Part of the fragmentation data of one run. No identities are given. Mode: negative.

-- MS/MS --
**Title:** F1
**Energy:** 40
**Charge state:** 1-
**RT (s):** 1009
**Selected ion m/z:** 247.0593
53.7293 0.24
110.4761 0.23
115.0208 1.00
128.5416 0.21
128.6119 0.22
137.4471 0.20
206.4468 0.22
213.7785 0.25
218.6647 0.22
247.0614 0.92

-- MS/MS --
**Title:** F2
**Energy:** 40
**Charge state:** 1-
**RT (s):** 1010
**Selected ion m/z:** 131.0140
63.2269 0.10
80.7607 0.09
90.2086 0.10
114.1743 0.09
115.9212 0.53
131.0140 1.00

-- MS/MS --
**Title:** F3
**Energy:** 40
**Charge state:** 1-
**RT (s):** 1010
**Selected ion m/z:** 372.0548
59.0140 0.42
72.7137 0.39
76.2725 0.41
120.3478 0.41
133.4176 0.43
162.8416 0.36
372.0557 1.00

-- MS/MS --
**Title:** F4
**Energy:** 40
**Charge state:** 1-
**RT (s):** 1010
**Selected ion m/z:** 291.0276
84.9838 0.29
131.0146 0.33
145.0299 0.38
166.1619 0.20
291.0275 1.00

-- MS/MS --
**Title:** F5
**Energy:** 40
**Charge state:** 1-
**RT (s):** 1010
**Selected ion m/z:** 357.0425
80.9598 0.15
121.0215 0.14
313.0362 0.34
314.0338 0.23
357.0418 1.00

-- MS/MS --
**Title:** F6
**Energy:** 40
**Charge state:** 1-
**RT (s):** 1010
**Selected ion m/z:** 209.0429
59.0140 1.00

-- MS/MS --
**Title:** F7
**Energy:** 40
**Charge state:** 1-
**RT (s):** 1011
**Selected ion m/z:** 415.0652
76.9777 0.57
121.9965 0.49
257.8462 0.59
289.1706 0.56
302.2862 1.00

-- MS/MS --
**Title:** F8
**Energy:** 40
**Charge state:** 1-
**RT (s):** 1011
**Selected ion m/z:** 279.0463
50.0805 0.12
55.9923 0.13
131.0142 0.26
131.1627 0.14
133.0095 1.00
147.0249 0.27
164.9523 0.13
279.0480 0.18

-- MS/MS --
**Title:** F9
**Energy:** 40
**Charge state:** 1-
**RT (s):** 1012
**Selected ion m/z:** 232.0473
59.0140 0.04
86.0104 0.03
87.0068 0.05
87.9579 0.01
101.0229 0.02
130.9585 0.01
143.9249 0.03
160.2055 0.02
232.0472 1.00

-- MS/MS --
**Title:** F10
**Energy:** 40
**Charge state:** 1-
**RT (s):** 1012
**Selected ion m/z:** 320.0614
59.0542 0.29
73.0575 0.29
131.0148 0.34
174.0241 0.65
175.0216 0.71
188.0405 0.64
288.0346 0.62
302.0504 1.00
302.2949 0.48
320.0629 0.37

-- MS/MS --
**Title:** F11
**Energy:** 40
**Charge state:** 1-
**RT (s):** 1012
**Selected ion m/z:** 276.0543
130.0176 0.81
131.0140 1.00
132.0129 0.06
144.0332 0.42
145.0294 0.43
232.0474 0.37
233.0432 0.12
244.0273 0.06
258.0437 0.11
276.0543 0.45

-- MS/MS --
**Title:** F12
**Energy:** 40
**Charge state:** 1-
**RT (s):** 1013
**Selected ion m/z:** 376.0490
115.0357 0.64
202.0248 0.44
358.0396 1.00
362.7426 0.56

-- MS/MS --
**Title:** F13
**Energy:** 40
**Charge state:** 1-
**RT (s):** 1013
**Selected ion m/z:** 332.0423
54.0400 0.07
58.0501 0.07
143.1277 0.08
161.9575 0.07
288.0341 0.51
289.0331 0.16
302.2864 0.13
314.0316 0.87
325.8797 0.09
332.0420 1.00

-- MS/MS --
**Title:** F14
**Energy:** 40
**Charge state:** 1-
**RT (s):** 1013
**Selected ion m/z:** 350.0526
67.9164 0.16
106.1070 0.15
143.8658 0.15
145.9671 0.17
218.0320 1.00
219.0279 0.62
314.0342 0.25
332.0429 0.47

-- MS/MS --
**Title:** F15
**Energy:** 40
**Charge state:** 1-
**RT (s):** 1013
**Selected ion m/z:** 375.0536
54.4717 0.64
63.8017 0.62
73.8369 0.64
77.3030 0.65
111.9160 0.65
156.5649 0.73
180.7258 0.65
198.8327 0.67
215.4392 0.73
357.0435 1.00

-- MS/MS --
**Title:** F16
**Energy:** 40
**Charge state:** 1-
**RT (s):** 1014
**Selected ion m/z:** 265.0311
131.0143 0.22
133.0094 1.00
221.0236 0.22
245.0267 0.04
247.0218 0.08
265.0319 0.27

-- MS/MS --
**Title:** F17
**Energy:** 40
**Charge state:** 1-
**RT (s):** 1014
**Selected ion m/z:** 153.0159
133.0097 1.00
139.0140 0.05
153.0170 0.18

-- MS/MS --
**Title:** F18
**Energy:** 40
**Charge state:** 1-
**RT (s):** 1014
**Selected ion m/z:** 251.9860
59.6889 0.52
67.2448 0.50
70.8630 0.62
74.8207 0.54
95.3857 0.57
125.7605 0.54
152.0180 0.55
191.9660 0.88
209.9756 1.00

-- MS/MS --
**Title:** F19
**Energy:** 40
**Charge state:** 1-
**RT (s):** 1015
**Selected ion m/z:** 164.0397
52.2420 0.13
59.0706 0.14
75.3003 0.12
88.2125 0.14
123.2335 0.16
144.0335 1.00
145.0296 0.28

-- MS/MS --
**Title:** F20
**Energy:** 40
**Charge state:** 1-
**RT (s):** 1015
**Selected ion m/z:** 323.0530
70.2177 0.72
80.9633 0.97
81.8388 0.76
146.1587 0.86
272.4324 0.77
302.2913 1.00

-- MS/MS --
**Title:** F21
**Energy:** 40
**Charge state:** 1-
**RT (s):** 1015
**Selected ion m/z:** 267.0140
57.9386 0.43
104.1340 0.44
133.0097 1.00
135.0052 0.64
210.0896 0.44

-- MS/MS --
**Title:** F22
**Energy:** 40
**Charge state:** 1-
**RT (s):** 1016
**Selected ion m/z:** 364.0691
113.9177 0.93
126.2934 0.94
198.0576 1.00

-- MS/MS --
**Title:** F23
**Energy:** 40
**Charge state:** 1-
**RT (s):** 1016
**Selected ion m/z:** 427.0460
121.1507 0.38
209.2383 0.40
219.2653 0.43
302.2936 0.88
304.8691 0.42
427.0439 1.00

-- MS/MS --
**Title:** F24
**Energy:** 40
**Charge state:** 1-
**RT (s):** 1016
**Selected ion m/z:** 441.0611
57.5209 0.23
59.7329 0.25
93.2082 0.24
105.8937 0.24
112.2815 0.26
212.5662 0.35
216.6407 0.30
256.0704 0.30
348.5860 0.25
441.0610 1.00

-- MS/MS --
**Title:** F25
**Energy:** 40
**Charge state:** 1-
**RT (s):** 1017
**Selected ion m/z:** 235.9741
59.0140 1.00
191.9846 0.08
235.9740 0.04

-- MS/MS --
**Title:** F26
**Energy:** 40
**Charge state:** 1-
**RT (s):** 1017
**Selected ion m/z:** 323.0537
52.7256 0.74
53.3857 0.92
84.8670 0.85
101.0010 0.96
103.7609 0.91
108.7313 0.94
143.5473 1.00
197.8187 0.94

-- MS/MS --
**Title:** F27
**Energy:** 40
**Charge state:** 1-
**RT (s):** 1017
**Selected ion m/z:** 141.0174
59.0140 1.00

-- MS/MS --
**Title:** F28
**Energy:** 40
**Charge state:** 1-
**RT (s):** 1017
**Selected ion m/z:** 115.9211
99.9262 0.42
115.9211 1.00

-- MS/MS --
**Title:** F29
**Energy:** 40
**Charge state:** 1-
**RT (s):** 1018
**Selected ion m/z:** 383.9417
59.0140 1.00
69.0528 0.22
72.9366 0.17
193.9624 0.24
235.9739 0.43
302.2780 0.25
307.8165 0.18

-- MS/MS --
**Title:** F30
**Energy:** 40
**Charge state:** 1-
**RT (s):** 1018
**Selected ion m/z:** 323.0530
56.2937 0.88
61.6470 0.97
80.9692 1.00
90.6023 0.92
238.9932 0.86

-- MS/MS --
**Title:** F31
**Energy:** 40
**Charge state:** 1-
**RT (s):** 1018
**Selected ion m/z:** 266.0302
80.9676 0.31
90.8601 0.29
132.0132 1.00
133.0095 0.70
134.0085 0.58
135.0052 0.86
195.8037 0.26
233.9917 0.29

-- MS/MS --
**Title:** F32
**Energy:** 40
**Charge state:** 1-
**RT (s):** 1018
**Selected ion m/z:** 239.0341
59.0140 1.00
107.8143 0.04

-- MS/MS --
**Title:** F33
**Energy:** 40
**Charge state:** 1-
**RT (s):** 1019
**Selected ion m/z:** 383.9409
58.0458 0.19
59.0139 1.00
127.0820 0.24
193.9632 0.37
207.9793 0.23
235.9738 0.33
302.3060 0.32

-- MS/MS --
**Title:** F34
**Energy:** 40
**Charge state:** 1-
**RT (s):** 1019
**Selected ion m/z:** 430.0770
65.4857 0.70
98.2948 0.63
109.3535 0.59
120.7051 0.65
139.7033 0.67
253.3899 0.65
313.7028 1.00
329.8768 0.75

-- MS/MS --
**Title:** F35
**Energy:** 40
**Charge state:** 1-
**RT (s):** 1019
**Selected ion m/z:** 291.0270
82.9299 0.11
92.9696 0.12
131.0138 0.32
145.0298 0.41
247.0210 0.12
291.0280 1.00

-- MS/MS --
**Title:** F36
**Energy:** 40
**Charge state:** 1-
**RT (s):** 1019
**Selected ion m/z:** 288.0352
101.1395 0.03
167.0970 0.03
244.0281 0.05
288.0356 1.00

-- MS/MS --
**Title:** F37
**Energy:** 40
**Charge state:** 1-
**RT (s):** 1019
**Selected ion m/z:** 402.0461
172.9637 0.25
230.1440 0.28
358.0416 0.35
384.0361 1.00
402.0450 0.53

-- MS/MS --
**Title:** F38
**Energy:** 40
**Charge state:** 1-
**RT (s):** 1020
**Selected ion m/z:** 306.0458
130.0175 0.15
131.0142 0.25
174.0247 0.87
175.0209 0.79
218.0320 0.07
244.0268 0.13
262.0393 0.13
288.0356 1.00
289.0316 0.07
306.0460 0.25

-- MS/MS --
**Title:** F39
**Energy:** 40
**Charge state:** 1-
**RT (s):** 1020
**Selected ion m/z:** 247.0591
101.0820 0.13
115.0210 1.00
190.7969 0.12
203.0349 0.23
231.0885 0.14
247.0620 0.61

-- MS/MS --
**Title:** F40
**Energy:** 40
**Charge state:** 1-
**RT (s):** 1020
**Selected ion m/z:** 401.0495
59.0138 0.21
239.7839 0.20
334.9750 0.18
383.0383 1.00
401.0481 0.39

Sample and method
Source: Mus musculus
Instrument: Thermo Q Exactive HF hybrid Orbitrap
Preparation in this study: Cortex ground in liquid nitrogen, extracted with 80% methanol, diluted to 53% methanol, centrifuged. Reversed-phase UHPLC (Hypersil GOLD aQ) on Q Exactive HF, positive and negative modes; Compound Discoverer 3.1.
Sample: material: anterior cingulate cortex; strain: C57 (wild-type control for Shank3b); genotype: wild type; chromatography: Reversed phase; Thermo Hypersil GOLD aQ (100 x 2.1mm,1.9um); sample source: Anterior Cingulate Cortex
Title: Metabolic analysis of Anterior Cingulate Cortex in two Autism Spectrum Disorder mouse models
